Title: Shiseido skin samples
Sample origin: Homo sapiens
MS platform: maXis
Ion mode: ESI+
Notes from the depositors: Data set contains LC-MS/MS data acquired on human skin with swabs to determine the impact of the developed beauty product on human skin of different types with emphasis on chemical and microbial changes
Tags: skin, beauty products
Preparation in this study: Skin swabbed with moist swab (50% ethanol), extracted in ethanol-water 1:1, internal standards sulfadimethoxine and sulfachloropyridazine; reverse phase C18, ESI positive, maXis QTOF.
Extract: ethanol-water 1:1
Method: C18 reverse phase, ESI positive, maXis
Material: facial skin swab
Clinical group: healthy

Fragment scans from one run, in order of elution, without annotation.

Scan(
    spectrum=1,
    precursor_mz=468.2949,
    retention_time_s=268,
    data=[(103.0766, 100), (104.0801, 16), (118.0003, 20), (133.0873, 44), (147.1040, 27), (161.1193, 38), (177.1202, 59), (184.1383, 18), (217.1241, 53), (232.1099, 17), (233.0691, 20), (235.1514, 27), (243.1253, 15), (261.1553, 23), (265.1648, 17), (279.1554, 17), (283.1713, 22), (305.1391, 23), (395.2585, 18), (432.1100, 20), (448.8591, 26), (453.1602, 17)]
)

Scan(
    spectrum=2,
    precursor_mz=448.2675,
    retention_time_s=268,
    data=[(89.0562, 17), (117.0897, 17), (147.1021, 18), (161.1196, 24), (175.1359, 17), (221.1366, 19), (235.0935, 12), (250.1154, 12), (275.1056, 17), (279.1894, 17), (291.1487, 13), (335.1801, 14), (342.8301, 19), (355.7327, 17), (370.2392, 21), (374.8188, 13), (375.2356, 14), (385.3190, 16), (398.8485, 16), (432.2533, 15), (445.7778, 12), (448.2709, 100)]
)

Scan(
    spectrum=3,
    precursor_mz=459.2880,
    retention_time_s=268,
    data=[(89.0613, 37), (101.0620, 41), (103.0745, 72), (117.0919, 94), (133.0839, 100), (133.1054, 42), (147.1027, 96), (153.1054, 41), (162.1216, 36), (177.1098, 49), (209.1227, 44), (270.2453, 51), (279.1776, 45), (284.9056, 42), (293.1457, 38), (327.1766, 39), (385.1928, 37), (389.2252, 45), (396.8663, 35), (428.8071, 35), (439.2805, 41), (443.1573, 61)]
)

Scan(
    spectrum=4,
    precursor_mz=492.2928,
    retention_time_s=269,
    data=[(89.0581, 9), (103.0757, 43), (117.0918, 23), (121.0881, 8), (133.0824, 19), (147.1030, 17), (164.1002, 7), (177.1206, 8), (180.0944, 9), (202.1236, 7), (205.1429, 11), (220.1510, 8), (260.1606, 8), (278.1462, 9), (305.1673, 10), (332.8526, 7), (353.1463, 12), (463.1606, 8), (473.2493, 7), (489.7826, 12), (490.3024, 13), (492.2884, 100)]
)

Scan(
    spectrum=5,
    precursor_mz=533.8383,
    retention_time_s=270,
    data=[(103.0752, 91), (117.0923, 45), (131.1027, 13), (133.0856, 51), (147.1004, 100), (161.1150, 33), (177.1120, 39), (199.0924, 10), (209.1295, 20), (217.1237, 16), (221.1379, 10), (245.0738, 12), (267.1806, 15), (279.1784, 13), (315.1779, 12), (320.1796, 14), (365.7319, 11), (385.9953, 12), (400.2627, 16), (466.6966, 10), (477.2653, 12), (533.8365, 64)]
)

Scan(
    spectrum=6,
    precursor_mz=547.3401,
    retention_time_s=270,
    data=[(89.0573, 19), (103.0755, 100), (117.0901, 41), (131.1080, 12), (133.0884, 34), (134.0901, 11), (147.1019, 29), (153.1026, 15), (161.1182, 28), (177.1083, 12), (191.1272, 19), (205.1428, 14), (219.1197, 10), (221.1382, 13), (224.1312, 10), (297.1938, 19), (319.2008, 10), (341.2231, 11), (431.2629, 10), (477.2617, 16), (511.9144, 9), (545.3342, 14)]
)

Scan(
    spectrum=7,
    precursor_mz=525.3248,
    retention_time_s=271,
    data=[(87.0479, 20), (89.0588, 30), (103.0739, 100), (117.0900, 88), (118.0907, 24), (133.0890, 30), (147.1008, 36), (151.0858, 22), (161.1136, 63), (175.1004, 18), (177.1151, 36), (191.1253, 32), (206.1307, 18), (212.1321, 22), (253.1639, 21), (278.1040, 22), (297.1892, 25), (367.9482, 23), (438.3392, 18), (522.3173, 18), (523.2847, 18), (523.3555, 21)]
)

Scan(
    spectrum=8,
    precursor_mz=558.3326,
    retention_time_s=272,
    data=[(89.0756, 5), (103.0756, 15), (103.1187, 6), (133.0860, 22), (161.1158, 10), (177.1107, 7), (179.1315, 5), (199.0947, 5), (202.1245, 5), (246.1488, 5), (253.1586, 5), (267.1785, 5), (285.1617, 5), (290.1715, 5), (345.1299, 5), (403.2349, 6), (484.6577, 7), (515.5658, 5), (555.3165, 9), (555.8340, 10), (556.3506, 18), (558.3275, 100)]
)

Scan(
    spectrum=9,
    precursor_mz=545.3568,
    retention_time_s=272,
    data=[(85.0670, 12), (89.0609, 23), (102.0676, 18), (103.0768, 100), (117.0934, 44), (121.0806, 11), (131.1073, 12), (133.0859, 33), (147.1014, 24), (177.1138, 40), (205.1428, 17), (215.1323, 13), (230.1358, 10), (303.1573, 11), (311.2088, 10), (363.1423, 10), (371.8442, 12), (377.2722, 11), (496.8930, 10), (507.5040, 17), (535.4838, 12), (543.3249, 34)]
)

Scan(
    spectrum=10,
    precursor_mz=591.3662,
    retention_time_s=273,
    data=[(103.0747, 100), (117.0903, 65), (133.0869, 22), (140.0949, 10), (143.1071, 10), (147.1019, 31), (161.1242, 15), (171.1034, 10), (177.1121, 14), (199.0946, 15), (221.1352, 19), (254.1414, 11), (268.1531, 14), (325.8410, 14), (377.1911, 11), (389.2105, 10), (395.2670, 10), (401.2829, 10), (470.8615, 10), (507.1618, 10), (589.3186, 20), (591.3679, 17)]
)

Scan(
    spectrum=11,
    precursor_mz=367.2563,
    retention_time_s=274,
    data=[(103.0795, 82), (133.1028, 74), (173.1316, 50), (189.0426, 57), (199.0879, 63), (201.9562, 62), (205.1163, 58), (209.0708, 82), (219.0195, 71), (219.0766, 51), (238.1218, 51), (251.1666, 89), (280.9258, 83), (290.1638, 63), (300.9037, 78), (309.2525, 56), (313.1325, 54), (329.9029, 100), (331.2139, 54), (365.1481, 99), (365.2319, 100), (365.2684, 77)]
)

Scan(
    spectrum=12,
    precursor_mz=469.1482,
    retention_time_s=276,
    data=[(85.0657, 4), (103.0744, 9), (115.0396, 6), (151.0818, 5), (162.1150, 5), (171.1172, 4), (175.1077, 4), (177.1132, 9), (193.0945, 4), (195.1140, 7), (206.1467, 4), (218.7831, 6), (226.1667, 4), (231.1309, 5), (277.0677, 4), (355.2362, 5), (374.0979, 5), (446.8580, 6), (453.8368, 5), (466.2621, 8), (466.8952, 5), (469.1485, 100)]
)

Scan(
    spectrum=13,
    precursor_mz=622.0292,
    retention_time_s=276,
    data=[(89.0596, 7), (107.0864, 6), (117.0837, 6), (133.0846, 8), (147.1018, 10), (175.0904, 6), (177.1120, 17), (177.1321, 7), (178.1142, 6), (199.0939, 5), (205.1422, 6), (269.9304, 5), (277.1861, 8), (289.1592, 7), (363.3471, 7), (390.0775, 5), (437.2323, 7), (444.1098, 6), (540.0338, 5), (561.8356, 8), (619.3707, 10), (622.0293, 100)]
)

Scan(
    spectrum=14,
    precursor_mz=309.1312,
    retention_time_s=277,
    data=[(81.0726, 11), (105.0318, 8), (133.0868, 8), (149.0585, 10), (159.1196, 5), (165.1230, 2), (189.1115, 7), (191.0592, 3), (191.1089, 7), (193.1376, 8), (215.1753, 8), (225.0883, 9), (262.9150, 7), (263.0745, 5), (265.1432, 11), (267.0988, 6), (268.9043, 3), (271.1178, 8), (279.8040, 2), (299.9834, 6), (307.1844, 8), (309.1283, 100)]
)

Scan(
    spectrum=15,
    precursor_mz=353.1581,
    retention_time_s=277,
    data=[(161.9918, 9), (169.0821, 3), (197.1131, 10), (218.1201, 13), (221.0867, 9), (236.1903, 12), (239.0711, 11), (240.2282, 4), (240.9261, 7), (269.1425, 9), (270.0999, 5), (272.8787, 2), (305.1425, 16), (321.8834, 11), (332.9737, 7), (335.1908, 9), (351.2141, 12), (351.2505, 10), (351.2898, 6), (353.1576, 100)]
)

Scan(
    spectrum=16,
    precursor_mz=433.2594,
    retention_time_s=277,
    data=[(103.0751, 69), (104.0786, 10), (117.0877, 29), (133.1009, 15), (147.1020, 10), (165.0873, 9), (191.1301, 8), (198.1298, 9), (199.0951, 12), (221.0757, 8), (251.9088, 12), (259.0623, 9), (301.1848, 10), (329.3693, 8), (333.1860, 8), (349.2665, 9), (363.3427, 9), (385.2795, 9), (417.9826, 12), (421.2279, 8), (431.2404, 39), (433.2573, 100)]
)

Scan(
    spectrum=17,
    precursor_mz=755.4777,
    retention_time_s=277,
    data=[(104.0661, 3), (227.2173, 3), (240.2335, 4), (245.0702, 4), (259.1800, 4), (271.1549, 3), (273.8899, 4), (366.2699, 4), (377.2210, 5), (385.2335, 3), (397.2235, 4), (455.1966, 5), (602.0257, 4), (635.6121, 3), (635.7402, 4), (640.2645, 3), (652.4125, 3), (752.3837, 4), (753.3477, 5), (753.4333, 7), (753.9661, 4), (755.4728, 100)]
)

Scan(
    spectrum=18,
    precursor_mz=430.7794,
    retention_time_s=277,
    data=[(103.0756, 100), (104.0753, 22), (117.0920, 44), (133.0855, 52), (134.0892, 20), (159.0351, 24), (180.1002, 23), (191.1274, 70), (213.1105, 23), (215.1374, 25), (237.0986, 23), (255.1333, 22), (257.1345, 25), (310.2235, 24), (327.2350, 22), (364.6948, 26), (369.8781, 21), (384.3644, 22), (399.1913, 21), (399.8533, 27), (413.2567, 24), (421.2519, 28)]
)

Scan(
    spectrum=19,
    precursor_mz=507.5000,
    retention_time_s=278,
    data=[(89.0607, 23), (103.0758, 57), (117.0958, 12), (125.0977, 12), (131.0719, 18), (133.0867, 26), (147.1093, 19), (170.0919, 11), (177.1122, 35), (239.1372, 11), (245.0672, 11), (267.1483, 15), (284.1821, 13), (312.1778, 13), (349.2379, 14), (433.9389, 12), (459.7677, 12), (479.2769, 12), (498.4906, 25), (505.2363, 21), (505.3088, 16), (507.4979, 100)]
)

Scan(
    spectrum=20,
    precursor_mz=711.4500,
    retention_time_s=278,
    data=[(103.0746, 17), (140.0953, 8), (175.1475, 6), (233.0920, 7), (269.1005, 7), (311.2061, 8), (367.2420, 6), (395.2313, 6), (430.2784, 7), (507.5581, 7), (512.6978, 10), (534.7198, 7), (571.3357, 7), (579.3418, 7), (610.9113, 7), (621.5459, 10), (653.4725, 7), (668.9796, 6), (705.0251, 6), (709.4215, 7), (709.9313, 13), (711.4493, 100)]
)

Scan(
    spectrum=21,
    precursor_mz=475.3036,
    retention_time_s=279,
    data=[(89.0605, 12), (103.0753, 100), (104.0785, 16), (105.0936, 14), (117.0915, 90), (133.0864, 35), (134.0898, 9), (147.1017, 54), (148.1051, 10), (161.1159, 26), (177.1094, 19), (191.1254, 31), (202.1106, 10), (204.1033, 9), (205.1420, 16), (209.1374, 14), (223.1548, 11), (247.0818, 9), (338.8513, 8), (377.1811, 10), (391.2372, 13), (469.2035, 9)]
)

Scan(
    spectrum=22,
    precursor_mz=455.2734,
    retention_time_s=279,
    data=[(89.0685, 6), (103.0741, 21), (104.0775, 6), (117.0927, 9), (118.1213, 7), (133.0833, 7), (149.0986, 7), (161.1188, 6), (167.0632, 6), (187.1151, 10), (191.1246, 8), (199.0957, 10), (221.1356, 7), (305.6692, 6), (311.9082, 6), (326.1834, 7), (383.1811, 7), (452.2616, 6), (452.7563, 11), (452.7907, 6), (453.2491, 7), (455.2702, 100)]
)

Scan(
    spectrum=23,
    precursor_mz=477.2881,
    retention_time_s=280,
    data=[(103.0733, 27), (117.0920, 10), (133.0870, 21), (147.1045, 11), (161.1167, 7), (177.1131, 17), (197.1294, 8), (219.1290, 7), (245.1393, 10), (317.1954, 9), (323.2036, 7), (374.2275, 8), (376.0718, 8), (382.8947, 11), (419.2403, 7), (449.1472, 7), (474.2593, 8), (474.2946, 7), (474.7690, 11), (474.8132, 9), (475.3005, 14), (477.2862, 100)]
)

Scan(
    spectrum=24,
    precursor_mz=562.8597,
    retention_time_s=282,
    data=[(89.0601, 23), (103.0750, 100), (117.0916, 70), (118.0944, 27), (133.0872, 51), (147.1004, 80), (151.0879, 14), (161.1191, 27), (177.1127, 30), (191.1300, 28), (217.1224, 17), (221.1382, 27), (264.1794, 15), (267.1864, 17), (297.1899, 33), (323.2073, 19), (329.1960, 18), (335.1818, 22), (411.2579, 19), (560.3752, 23), (561.3420, 22), (562.8577, 70)]
)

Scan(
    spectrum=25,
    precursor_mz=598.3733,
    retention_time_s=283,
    data=[(89.0609, 26), (103.0754, 100), (117.0916, 50), (129.0916, 13), (133.0860, 39), (147.1013, 80), (161.1177, 20), (176.1385, 8), (177.1127, 15), (178.0804, 7), (195.1105, 8), (205.1440, 11), (209.1380, 8), (253.1621, 7), (263.1479, 7), (297.1925, 10), (331.0356, 7), (469.2957, 7), (521.3174, 8), (579.3250, 9), (595.3384, 14), (596.3358, 19)]
)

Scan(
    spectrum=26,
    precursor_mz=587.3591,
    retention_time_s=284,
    data=[(103.0756, 26), (117.0904, 25), (147.1004, 15), (171.1123, 6), (175.1542, 7), (191.1294, 9), (192.1275, 7), (247.0842, 12), (297.2005, 7), (337.1538, 7), (342.1490, 6), (352.2473, 11), (374.2317, 22), (519.6680, 7), (528.1478, 6), (531.3517, 7), (543.3494, 8), (584.3442, 8), (584.8577, 15), (585.3236, 7), (585.3762, 16), (587.3531, 100)]
)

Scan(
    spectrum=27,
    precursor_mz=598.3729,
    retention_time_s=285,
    data=[(87.0792, 23), (89.0608, 21), (99.0826, 20), (103.0750, 100), (117.0904, 65), (118.0940, 27), (147.1006, 34), (161.1148, 22), (162.1264, 17), (165.1382, 16), (177.1149, 65), (205.1470, 17), (221.1415, 20), (231.1403, 17), (352.2534, 17), (355.2572, 18), (415.2549, 18), (439.5288, 16), (485.2730, 25), (550.1506, 26), (565.3364, 20), (595.3467, 34)]
)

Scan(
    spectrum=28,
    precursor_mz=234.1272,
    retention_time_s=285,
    data=[(101.0602, 20), (133.9685, 32), (170.9714, 25), (183.1026, 22), (188.9733, 22), (194.9603, 16), (204.0033, 85), (205.1223, 26), (213.1130, 40), (214.1136, 30), (216.0341, 19), (216.1167, 12), (217.2717, 31), (222.0105, 61), (223.0524, 22), (223.1194, 100), (224.8949, 13), (227.0645, 25), (230.9908, 36), (231.8624, 11), (232.1232, 92), (234.1301, 61)]
)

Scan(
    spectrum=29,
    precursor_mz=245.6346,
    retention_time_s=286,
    data=[(152.9509, 32), (167.0910, 38), (189.0887, 72), (194.9650, 35), (204.0006, 23), (212.9770, 82), (214.1217, 100), (216.1119, 43), (222.0088, 32), (224.0077, 30), (227.2386, 45), (232.1230, 84), (233.1041, 29), (233.7865, 8), (234.1180, 52), (235.1289, 58), (235.2941, 8), (235.7586, 28), (240.0134, 25), (243.1260, 50)]
)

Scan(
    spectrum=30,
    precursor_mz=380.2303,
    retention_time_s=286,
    data=[(123.0198, 28), (135.1203, 27), (196.0970, 28), (206.1103, 29), (212.9746, 23), (214.2476, 27), (230.9896, 33), (247.0938, 22), (255.0020, 22), (258.0291, 26), (258.1514, 25), (297.2496, 25), (303.2669, 26), (329.1405, 32), (352.2557, 100), (353.2533, 47), (355.1409, 35), (360.6957, 24), (362.0045, 27), (377.9416, 31), (378.0262, 51), (380.2332, 81)]
)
